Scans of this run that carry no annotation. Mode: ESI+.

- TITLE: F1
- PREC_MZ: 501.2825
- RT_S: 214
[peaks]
110.0709 44
114.0540 19
120.0796 27
129.1008 100
147.1145 27
157.1327 22
187.1429 43
199.0726 18
219.0800 32
227.0644 23
230.1497 20
233.1296 21
244.1600 25
245.0731 19
247.0746 28
283.1722 19
457.2753 18
485.2670 30
END

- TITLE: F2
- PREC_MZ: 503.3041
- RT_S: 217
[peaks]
102.0515 37
110.0705 40
129.1021 100
131.0721 32
133.0848 61
136.0739 48
147.1109 36
171.0741 41
177.1080 56
181.0575 30
187.1442 40
212.1398 38
215.1397 42
219.0804 51
230.1472 31
245.0772 32
247.0732 40
310.1740 31
END

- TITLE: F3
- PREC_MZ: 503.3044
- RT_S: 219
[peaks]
110.0701 21
120.0788 41
129.1008 32
133.0854 100
134.0868 15
136.0759 13
144.9073 11
147.1146 23
159.0939 13
171.0733 15
175.0945 13
177.1108 43
234.0993 16
244.1630 14
245.0775 20
297.1574 14
333.7109 11
460.3008 13
END

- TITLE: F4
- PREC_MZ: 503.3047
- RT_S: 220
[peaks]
102.0533 16
110.0689 26
119.0474 15
129.1025 47
130.0874 14
133.0856 100
134.0874 23
136.0742 16
141.1041 16
156.0081 14
159.0753 16
159.1068 14
175.0995 13
177.1122 71
221.1357 12
235.0677 15
465.2652 13
499.1983 14
END

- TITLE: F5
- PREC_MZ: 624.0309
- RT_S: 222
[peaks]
331.9527 2
393.9684 3
455.9850 2
475.9930 3
477.9874 4
540.0040 11
558.0137 4
622.0285 100
END

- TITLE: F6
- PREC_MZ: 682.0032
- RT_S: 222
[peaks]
102.0579 26
110.0718 22
115.0821 20
129.0620 24
129.1012 44
136.0741 22
159.0894 100
175.1189 33
201.1244 22
209.0993 28
230.1304 23
240.1353 21
258.1121 28
286.0985 19
287.1477 20
357.1506 21
428.2441 20
622.0251 41
END

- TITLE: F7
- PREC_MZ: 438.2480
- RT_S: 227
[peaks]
110.0702 36
120.0794 30
129.1010 100
143.1148 22
159.0747 35
171.1075 25
181.1048 28
186.0881 17
199.1390 25
216.0939 26
216.1349 19
226.1216 18
242.1848 26
248.1491 21
258.1106 29
299.2286 17
310.1577 22
311.1606 18
END

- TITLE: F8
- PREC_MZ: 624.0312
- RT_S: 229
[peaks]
393.9685 3
415.9709 2
455.9854 2
475.9920 3
477.9885 5
540.0044 12
558.0151 4
622.0291 100
END

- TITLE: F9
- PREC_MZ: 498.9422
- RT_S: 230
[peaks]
110.0701 50
129.0998 44
143.1161 19
164.1162 21
166.0604 67
168.1244 17
173.0908 19
199.1080 17
209.1387 37
220.1084 57
221.1065 19
223.1535 22
227.1020 22
237.1332 100
240.1295 29
251.1542 17
310.1439 17
350.2157 28
END

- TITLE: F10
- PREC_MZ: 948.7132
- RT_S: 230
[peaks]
129.1022 13
187.0726 14
215.1015 22
217.0840 18
227.0664 49
228.0703 13
245.0772 27
258.1139 17
288.1178 36
301.1523 23
302.1585 13
316.1128 63
317.1183 38
387.1483 100
388.1487 33
486.2166 27
520.1866 14
814.3529 14
END

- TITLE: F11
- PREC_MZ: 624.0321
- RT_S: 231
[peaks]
393.9689 3
455.9861 2
475.9925 3
477.9883 5
540.0045 12
558.0145 4
622.0289 100
624.0323 2
END

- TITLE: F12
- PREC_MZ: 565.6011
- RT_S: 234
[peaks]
102.0535 11
120.0799 12
129.1021 100
130.1045 10
147.1128 20
201.0840 14
209.0923 10
213.0858 39
226.1180 38
240.1331 20
243.1332 10
244.1285 15
262.1380 24
344.1264 19
405.2093 11
409.2076 19
415.1623 13
537.2971 17
END

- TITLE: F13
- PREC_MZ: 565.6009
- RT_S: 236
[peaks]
129.1020 100
130.1058 20
136.0754 20
147.1110 17
173.0929 14
185.0910 28
197.1276 23
213.0860 59
215.1358 28
226.1151 36
240.1325 20
244.1282 33
251.0981 14
262.1346 18
268.1313 16
344.1263 21
354.2091 13
409.2065 22
END

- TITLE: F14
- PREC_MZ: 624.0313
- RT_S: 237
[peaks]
393.9688 3
415.9690 2
455.9863 2
475.9911 3
477.9878 4
540.0045 12
558.0148 4
622.0291 100
624.0311 2
END

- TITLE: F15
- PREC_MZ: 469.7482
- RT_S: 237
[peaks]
110.0704 100
120.0799 60
129.1021 13
141.1020 22
147.1133 16
169.0964 40
209.1012 32
223.1569 13
231.1162 17
236.1477 14
251.1500 18
262.1317 18
280.1388 98
281.1466 14
296.1351 14
298.1384 13
308.1707 20
393.2227 31
END

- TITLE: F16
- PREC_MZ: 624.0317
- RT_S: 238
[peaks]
393.9700 3
413.9749 2
475.9923 3
477.9873 4
540.0046 12
558.0143 4
622.0286 100
624.0322 2
END

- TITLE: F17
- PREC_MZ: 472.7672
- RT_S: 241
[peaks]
110.0721 47
112.0868 21
120.0799 100
129.0648 19
131.1115 18
143.1123 45
169.1331 19
171.1146 29
175.1156 18
187.1416 28
197.1246 18
201.1203 19
217.1051 22
231.1140 27
232.1387 34
234.1216 20
242.1477 24
428.2578 64
END

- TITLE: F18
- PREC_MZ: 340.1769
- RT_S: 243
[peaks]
84.0433 82
93.0697 54
110.0717 59
139.0523 58
145.0125 54
157.1356 56
183.1133 71
194.9898 58
197.0882 55
204.8370 78
205.0809 100
210.9876 68
240.1055 62
245.0464 56
251.0887 56
299.0739 57
307.1197 77
310.6726 58
END

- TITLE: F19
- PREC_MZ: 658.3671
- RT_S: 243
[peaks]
129.1011 7
148.1168 4
176.1153 4
187.1038 4
189.8201 4
203.0770 4
229.0744 4
244.1635 5
249.1082 5
257.1216 4
274.7466 4
310.1588 4
393.1707 4
448.2390 4
494.2363 4
509.2900 4
602.0181 4
658.3679 100
END

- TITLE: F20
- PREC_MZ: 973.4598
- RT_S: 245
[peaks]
147.0750 12
169.0981 9
218.1160 13
282.1430 9
315.1645 100
316.1687 17
344.1417 14
397.1671 8
415.1790 15
416.1781 11
446.2026 26
447.2093 16
528.2642 23
546.2138 12
583.3069 19
659.2985 16
757.2040 8
973.4719 8
END

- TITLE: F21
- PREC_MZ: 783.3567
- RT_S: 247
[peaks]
129.1020 100
147.1111 30
185.0910 28
213.0854 40
215.1395 30
226.1168 83
227.1131 32
235.1049 28
244.1283 84
245.1323 30
262.1313 40
409.2046 28
433.1353 35
496.2334 39
530.1949 33
567.2886 32
669.3169 29
783.3619 52
END

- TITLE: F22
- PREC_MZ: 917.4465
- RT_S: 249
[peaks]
110.0706 37
120.0796 29
129.1012 22
207.1194 18
235.1187 39
237.1219 100
246.1794 17
265.1187 96
266.1161 16
445.2711 26
589.3255 19
711.8534 57
712.3604 29
714.3583 17
721.8084 17
726.3828 18
786.3804 17
917.4423 79
END

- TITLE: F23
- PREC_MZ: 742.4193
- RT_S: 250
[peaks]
129.1016 80
183.1131 64
201.1216 58
205.1172 76
226.1168 56
228.1688 52
229.1167 100
316.1506 27
325.1854 81
334.1602 30
460.7615 31
477.2417 32
517.3069 33
517.8029 34
526.3061 45
640.3609 29
640.8685 31
740.4219 40
END

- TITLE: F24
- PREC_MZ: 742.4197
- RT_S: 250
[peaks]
129.1008 55
183.1134 43
201.1218 63
205.1165 99
226.1174 94
228.1698 30
229.1165 100
325.1850 65
477.2445 30
495.2504 31
517.3027 38
517.8044 37
526.3091 33
552.3441 31
575.8441 29
640.3773 33
640.8643 76
740.4234 48
END

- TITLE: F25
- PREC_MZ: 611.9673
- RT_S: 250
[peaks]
110.0696 29
120.0810 15
129.1011 12
136.0756 20
147.1134 11
166.0609 16
176.1065 8
192.1015 14
193.0958 9
207.1209 9
235.1175 22
236.1220 9
237.1211 100
238.1261 17
257.1382 8
265.1168 29
282.1161 10
357.2095 8
END

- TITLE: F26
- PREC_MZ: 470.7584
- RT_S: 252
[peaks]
103.0513 9
120.0795 100
129.1004 17
147.1138 9
155.0796 9
170.9153 8
171.1141 14
181.0956 16
233.1623 31
248.1604 13
249.1630 8
282.1437 9
300.1508 8
332.2127 9
349.2070 12
359.1872 13
428.1798 8
446.2586 29
END

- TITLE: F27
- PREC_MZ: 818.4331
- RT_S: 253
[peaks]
183.1478 44
211.1427 24
213.0854 26
241.0819 27
282.1794 62
283.1853 18
298.1382 17
316.1133 20
342.1293 100
343.1294 19
360.1412 28
413.1667 68
414.1655 27
431.1743 48
444.2420 36
445.2484 20
612.3360 39
613.3356 42
END

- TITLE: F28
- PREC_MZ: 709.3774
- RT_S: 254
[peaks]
129.1018 45
130.0488 27
147.0752 58
157.0966 100
171.1112 28
183.1485 24
185.0907 65
186.1285 21
199.1063 25
248.1228 28
261.1574 33
298.1740 57
313.1805 21
345.1754 89
445.2424 46
446.2379 28
459.2169 29
515.2988 25
END

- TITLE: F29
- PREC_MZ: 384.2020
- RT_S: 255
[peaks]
84.9624 13
120.0802 17
133.0850 30
175.1064 16
183.1562 20
196.0848 25
205.1283 20
220.0950 14
288.1377 13
295.1872 16
313.2065 16
331.2125 13
343.2001 14
359.6834 17
378.6646 15
381.7061 19
382.1913 20
384.2024 100
END

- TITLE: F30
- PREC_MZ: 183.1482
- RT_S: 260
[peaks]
97.9695 35
98.9850 100
108.9620 8
113.9620 15
114.9515 8
116.9700 10
118.9411 8
119.0364 7
123.9594 7
127.8933 7
135.0408 6
136.9276 9
136.9532 7
137.9740 6
141.9220 7
152.9994 6
153.0215 8
159.9638 7
END

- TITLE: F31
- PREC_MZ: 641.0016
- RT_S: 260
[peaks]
120.0773 36
153.1044 24
169.1294 31
187.0706 25
199.1080 19
228.1342 26
241.0935 19
243.0930 23
263.1428 26
328.9310 22
393.9631 28
417.1746 19
422.2364 21
523.6773 21
552.9322 22
582.0055 20
602.0170 100
603.0205 51
END

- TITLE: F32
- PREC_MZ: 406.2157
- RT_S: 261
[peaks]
111.0761 9
112.1050 11
120.0759 12
133.0845 8
138.0370 9
155.0643 9
164.0523 10
188.1013 18
192.0916 8
251.0784 11
256.0293 9
277.1039 9
303.1992 10
305.1510 11
321.2099 8
403.2152 11
403.7110 13
406.2147 100
END

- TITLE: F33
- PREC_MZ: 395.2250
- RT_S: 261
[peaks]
89.0617 46
110.0686 42
111.0748 43
120.9788 44
121.1100 42
129.1013 50
133.0853 90
143.0800 64
158.1038 41
177.1136 81
178.1156 100
221.1353 43
223.1528 47
285.9755 53
311.1664 45
327.1607 63
331.2098 61
347.1779 45
END

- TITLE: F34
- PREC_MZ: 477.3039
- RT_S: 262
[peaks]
110.0709 27
129.1029 17
147.1120 18
155.0810 55
156.0777 17
199.1800 73
218.1510 21
227.1766 38
243.1370 14
256.1306 17
284.1240 100
285.1291 19
300.1468 16
307.6756 14
331.2344 17
369.2111 21
397.2054 32
440.2434 17
END

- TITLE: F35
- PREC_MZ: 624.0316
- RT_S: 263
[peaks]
393.9695 4
413.9753 2
455.9859 2
475.9924 3
477.9871 5
540.0048 12
558.0154 4
622.0289 100
624.0299 2
END

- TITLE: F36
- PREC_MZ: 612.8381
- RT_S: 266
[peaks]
112.0910 16
120.0800 100
121.0828 19
129.1014 39
158.0921 29
165.1016 48
169.1346 26
186.0851 22
199.1806 17
215.1019 21
215.1373 96
276.1359 18
297.1222 17
310.1756 18
390.1713 29
422.2061 16
439.2269 18
538.2972 18
END

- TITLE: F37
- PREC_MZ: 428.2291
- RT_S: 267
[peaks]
101.9391 6
125.0773 7
129.1012 8
132.0797 11
133.0843 15
144.0773 7
167.0856 6
177.1129 9
207.0538 6
225.1724 6
230.1192 6
233.0708 9
295.1964 7
342.9385 7
352.6842 7
372.1518 8
425.7160 14
428.2280 100
END

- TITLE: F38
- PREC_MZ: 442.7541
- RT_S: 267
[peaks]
127.0868 48
129.1023 85
130.0842 27
130.1020 32
143.0829 29
155.0785 23
171.1492 22
183.1121 22
183.1481 29
201.1220 100
213.0867 79
226.1545 32
246.1804 26
265.1627 29
283.1696 33
330.1274 26
351.1963 24
382.2450 22
END

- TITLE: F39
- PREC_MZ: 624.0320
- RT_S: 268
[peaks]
393.9698 3
455.9852 3
475.9913 3
477.9876 5
540.0038 11
558.0146 4
622.0287 100
END

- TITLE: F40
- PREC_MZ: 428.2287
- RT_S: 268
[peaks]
101.0660 36
111.0489 38
113.0478 51
136.0736 39
140.0692 39
144.0780 42
157.1380 49
204.1319 43
215.8135 37
226.0712 37
238.9394 42
261.1082 39
283.1020 36
325.1709 37
355.2187 55
414.8758 40
425.2318 37
428.2303 100
END

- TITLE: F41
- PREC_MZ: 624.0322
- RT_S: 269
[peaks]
393.9693 3
413.9750 3
415.9712 2
455.9854 4
475.9919 3
477.9890 5
540.0045 13
558.0137 5
622.0292 100
END

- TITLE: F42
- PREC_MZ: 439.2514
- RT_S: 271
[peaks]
102.0641 34
110.0699 29
124.0802 20
129.1003 29
133.0851 100
134.0876 19
136.0766 18
142.1230 20
144.0768 36
147.1145 19
177.1119 59
187.1427 31
201.1213 26
204.1334 31
213.1593 26
221.1348 22
243.1315 18
375.1990 24
END

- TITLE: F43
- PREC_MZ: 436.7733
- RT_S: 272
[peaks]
102.0669 47
110.0720 30
120.0809 21
133.0852 100
134.0881 25
136.0770 21
144.0780 25
166.0881 19
175.0974 19
177.1122 33
187.1432 83
188.1453 18
199.1848 21
204.1318 35
213.1621 23
221.1352 18
222.1385 19
393.2180 21
END

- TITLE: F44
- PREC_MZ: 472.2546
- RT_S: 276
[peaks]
120.0802 5
133.0863 9
144.0766 11
145.0770 4
166.0860 6
177.1128 13
189.0372 3
196.0820 4
221.1399 5
233.0659 4
277.0960 5
305.1476 4
309.1866 4
418.6863 3
469.2485 13
469.7481 9
470.2522 9
472.2537 100
END

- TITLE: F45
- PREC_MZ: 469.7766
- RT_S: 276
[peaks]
129.1034 23
133.0857 100
134.0871 18
136.0739 21
144.0753 63
161.0618 34
166.0884 32
175.0932 28
177.1119 68
196.0858 25
221.1390 26
233.0682 21
234.0738 20
240.1110 23
277.0960 22
349.1783 18
365.1411 27
447.2397 29
END

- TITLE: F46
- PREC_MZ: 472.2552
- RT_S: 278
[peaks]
113.0732 12
120.0884 13
136.0724 14
156.0734 15
159.0650 12
161.0655 14
166.0826 12
177.0609 12
185.1037 12
191.0242 13
191.1066 12
200.0938 13
229.0744 12
241.0210 12
243.0373 13
395.1438 13
469.2453 12
472.2538 100
END

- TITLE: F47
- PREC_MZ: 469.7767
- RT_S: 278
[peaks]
110.0729 65
120.0816 71
141.0473 46
144.0764 100
144.9933 41
146.0628 43
177.1114 61
188.9911 40
196.0904 51
197.1272 39
200.1388 44
218.0965 46
229.0699 43
233.1098 41
347.1330 53
356.2096 40
421.2159 40
438.7367 40
END

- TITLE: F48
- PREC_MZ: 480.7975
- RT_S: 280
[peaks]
102.0661 30
124.0779 16
130.1043 13
131.0667 16
133.0845 100
135.0847 14
136.0742 19
142.0358 10
146.0934 20
155.0995 35
159.0965 13
166.0891 10
177.1114 79
186.0867 13
221.1372 21
404.1401 10
419.2290 15
479.2384 11
END

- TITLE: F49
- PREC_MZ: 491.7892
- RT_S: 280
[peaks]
129.1021 14
133.0854 100
144.0744 49
146.0916 14
155.0971 15
166.0898 22
175.0939 16
177.1105 70
218.0952 15
221.1351 24
240.1190 16
262.1202 14
277.0989 28
295.1958 15
313.2100 14
321.1150 18
435.2083 20
463.2347 13
END

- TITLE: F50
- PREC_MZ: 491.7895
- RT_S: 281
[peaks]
102.0659 42
129.0998 35
133.0850 100
134.0875 22
144.0755 89
166.0895 38
167.0908 33
175.0947 33
177.1120 92
178.1176 27
188.1027 38
207.0520 24
207.1105 27
218.1002 27
240.1066 21
262.1233 27
277.0955 29
479.2408 22
END

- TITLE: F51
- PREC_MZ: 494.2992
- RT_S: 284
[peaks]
102.0660 38
111.0752 12
115.0911 7
124.0802 18
129.1007 13
132.1049 10
133.0850 100
134.0872 10
146.0939 18
155.0990 14
177.1127 24
199.0884 7
201.1214 8
266.1689 12
277.1189 8
283.1790 8
311.1281 7
479.7216 8
END

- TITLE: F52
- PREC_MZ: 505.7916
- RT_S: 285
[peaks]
102.0660 15
111.0699 14
120.0793 24
124.0816 18
129.0988 12
133.0856 100
134.0874 21
144.0750 59
155.0964 19
166.0872 14
175.0965 13
177.1112 73
178.1117 18
188.1033 16
221.1360 20
375.2029 10
391.1905 19
419.2173 10
END

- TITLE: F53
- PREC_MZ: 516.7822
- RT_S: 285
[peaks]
110.0715 4
133.0844 15
134.0894 4
144.0753 9
145.0172 4
166.0884 4
177.1113 12
178.1140 5
188.1013 3
217.0827 3
221.1381 5
233.1462 5
243.1178 4
277.0973 6
331.1668 7
513.7689 7
514.2719 4
516.7830 100
END

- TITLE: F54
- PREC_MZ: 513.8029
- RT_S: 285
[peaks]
102.0706 14
131.0754 16
133.0853 82
136.0745 19
144.0764 49
146.0936 20
161.0669 21
166.0887 43
177.1105 100
178.1133 17
188.0997 20
210.1173 14
221.1358 19
240.1120 21
262.1265 22
321.1142 15
391.1916 18
491.2555 37
END

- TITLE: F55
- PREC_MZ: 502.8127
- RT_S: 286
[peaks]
103.0701 11
111.0427 11
127.0831 14
133.0849 100
136.0737 13
155.0965 17
157.0509 12
166.0878 12
175.0994 12
177.1111 28
199.1362 12
201.1213 17
221.1369 18
270.0617 12
282.1998 11
331.1758 12
352.6583 12
380.2522 12
END

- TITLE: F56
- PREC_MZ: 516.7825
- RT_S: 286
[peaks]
110.0687 24
112.0525 22
122.0613 23
124.0790 23
129.1011 26
133.0841 49
144.0727 34
162.0320 22
171.0843 22
171.1122 38
217.0769 22
243.1292 37
255.1555 22
299.0773 22
358.1429 30
422.1794 25
514.2468 24
516.7849 100
END

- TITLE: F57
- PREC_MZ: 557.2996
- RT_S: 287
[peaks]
103.0501 12
110.0706 38
120.0809 100
121.0854 15
129.1034 35
171.1116 32
181.1071 19
185.1634 44
207.1092 12
209.1025 20
213.1610 21
217.0980 12
235.1046 12
251.1478 20
260.0873 12
260.1985 14
343.1552 12
348.1642 14
END

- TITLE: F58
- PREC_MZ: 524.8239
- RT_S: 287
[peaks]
102.0677 22
120.0796 10
124.0798 15
133.0843 100
134.0890 12
142.0879 13
144.0759 34
146.0917 11
155.0991 21
166.0892 19
175.0951 12
177.1108 58
179.0874 9
188.1025 10
210.1194 8
221.1393 10
265.1605 14
309.1880 8
END

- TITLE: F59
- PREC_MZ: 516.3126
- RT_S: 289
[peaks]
89.0628 8
102.0670 17
111.1223 8
121.0860 6
124.0809 17
133.0845 100
134.0895 7
141.0674 7
146.0949 14
155.0981 22
159.0375 7
166.0853 10
168.1074 10
175.0939 11
177.1119 27
199.1248 6
221.1394 10
381.7771 7
END

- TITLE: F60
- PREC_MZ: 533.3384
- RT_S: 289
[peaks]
102.0672 36
110.0706 28
117.0921 23
124.0802 54
133.0857 100
144.0751 62
159.1102 20
166.0890 38
177.1102 92
178.1124 29
188.1043 23
218.0944 33
221.1384 50
226.1511 25
277.0979 29
297.1897 24
331.1662 30
507.2839 20
END

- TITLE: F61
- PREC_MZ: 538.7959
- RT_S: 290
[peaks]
120.0819 7
129.1010 6
133.0857 11
144.0779 19
160.0921 5
166.0884 7
177.1097 14
186.1084 6
189.1087 5
213.0847 7
221.1358 9
251.1186 7
303.1475 6
313.9501 5
405.1399 5
535.7834 5
536.2875 5
538.7975 100
END

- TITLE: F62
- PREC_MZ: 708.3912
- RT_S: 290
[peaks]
120.0805 83
129.1017 40
187.1052 12
216.1337 29
233.1640 100
234.1664 20
240.1342 17
261.1590 71
262.1616 14
270.1447 23
288.1561 15
310.1736 13
332.1968 18
397.2066 12
401.2196 11
410.2056 11
456.2437 12
498.2547 18
END

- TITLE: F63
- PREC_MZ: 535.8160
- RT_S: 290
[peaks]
103.0360 15
120.0782 33
129.1022 16
133.0831 100
134.0886 22
136.0749 25
144.0764 51
150.0633 15
164.1033 16
166.0871 41
177.1115 50
188.1031 23
209.1453 16
221.1386 29
249.0914 19
265.1162 16
267.1201 27
277.0932 18
END

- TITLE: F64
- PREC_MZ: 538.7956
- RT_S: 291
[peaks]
102.0673 29
124.0807 20
129.1027 14
133.0847 100
144.0760 8
146.0926 19
155.0974 12
175.0866 8
175.1159 10
177.1101 38
178.1229 14
196.1434 8
199.1264 9
221.1336 11
251.1223 9
277.2001 8
398.2479 8
538.7928 71
END

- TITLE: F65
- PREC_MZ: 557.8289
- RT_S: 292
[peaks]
102.0674 17
124.0800 8
129.1011 14
131.0716 10
133.0853 100
144.0756 55
166.0895 38
175.0938 18
177.1106 77
188.1027 13
197.1293 11
199.1241 12
221.1367 29
265.1623 9
277.0909 10
393.2022 8
523.2719 9
535.2792 10
END

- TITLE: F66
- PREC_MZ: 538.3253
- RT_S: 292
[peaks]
102.0673 49
111.0740 12
115.0765 11
124.0792 18
131.0669 11
133.0850 100
134.0876 13
146.0912 21
151.0952 7
155.0964 21
168.1062 12
175.0970 15
177.1119 59
197.1301 9
221.1418 9
242.1550 6
282.1364 6
469.5625 6
END

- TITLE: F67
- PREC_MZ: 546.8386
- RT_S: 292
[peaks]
102.0677 27
120.0798 7
124.0804 33
129.1025 6
133.0856 100
134.0879 6
144.0763 28
146.0930 10
155.0979 10
166.0887 12
168.1074 6
175.0964 8
177.1114 92
188.1007 7
221.1366 35
227.0947 6
287.1422 6
331.1737 6
END

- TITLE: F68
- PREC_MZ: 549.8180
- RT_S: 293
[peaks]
102.0663 17
120.0780 9
124.0794 14
129.1028 7
131.0703 7
133.0859 100
134.0889 9
144.0766 46
155.0974 7
166.0905 10
175.0961 9
177.1115 48
178.1133 17
199.1258 8
221.1376 13
265.1594 13
309.1906 11
463.2452 7
END

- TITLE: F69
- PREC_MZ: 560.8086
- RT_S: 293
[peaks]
104.0523 3
129.1019 6
133.0847 13
134.0878 4
144.0758 12
166.0878 5
173.1295 3
177.1122 19
187.1097 4
188.1021 8
221.1373 4
227.0977 3
232.1307 3
287.1460 4
347.1619 4
441.1908 4
558.3005 6
560.8096 100
END

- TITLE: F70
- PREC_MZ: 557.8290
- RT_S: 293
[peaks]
102.0673 37
124.0782 13
129.0998 26
133.0855 100
143.0801 16
144.0763 33
166.0890 42
177.1106 85
187.1045 12
188.1003 19
213.0855 47
221.1367 32
226.1534 12
243.1161 13
265.1613 12
331.1736 11
419.2346 12
463.2488 14
END

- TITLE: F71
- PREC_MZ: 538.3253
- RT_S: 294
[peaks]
102.0671 62
124.0809 27
129.1005 14
133.0848 100
146.0882 25
155.0955 20
166.0865 14
177.1111 31
199.0948 19
201.1271 19
217.1150 13
221.1418 18
228.1458 15
267.1070 14
334.1720 16
455.3666 17
535.7919 24
536.2863 20
END

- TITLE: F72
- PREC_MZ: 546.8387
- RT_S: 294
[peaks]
68.9404 13
102.0677 20
104.0512 15
110.0762 16
120.0814 23
133.0840 100
144.0717 12
146.0944 16
147.0422 11
155.0974 16
177.1107 55
248.9043 13
306.3433 12
357.1684 13
420.2212 14
432.3814 11
435.2190 17
523.2501 14
END

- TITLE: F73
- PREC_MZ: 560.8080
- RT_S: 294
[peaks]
102.0664 47
124.0804 23
129.1010 41
133.0850 100
144.0767 15
146.0950 14
155.0968 32
159.0896 14
166.0881 16
177.1106 50
201.1215 29
215.1380 14
221.1370 18
227.1742 17
232.1428 15
441.1958 14
557.7881 14
560.8090 95
END

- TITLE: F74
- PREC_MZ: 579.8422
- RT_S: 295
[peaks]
129.1033 9
131.0687 8
133.0856 95
144.0763 44
146.0909 11
155.0980 13
166.0896 37
175.0970 10
177.1117 100
178.1164 9
188.1029 24
199.0965 11
210.1165 10
221.1364 18
243.1183 8
287.1475 7
419.2231 8
557.2987 7
END

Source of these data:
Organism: Homo sapiens
Acquired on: maXis
Study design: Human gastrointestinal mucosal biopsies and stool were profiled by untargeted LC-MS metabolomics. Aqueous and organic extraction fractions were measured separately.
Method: aqueous extract, maXis
Material: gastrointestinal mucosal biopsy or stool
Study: Human dataset
Keywords: Human, Gastrointestinal tract
Repository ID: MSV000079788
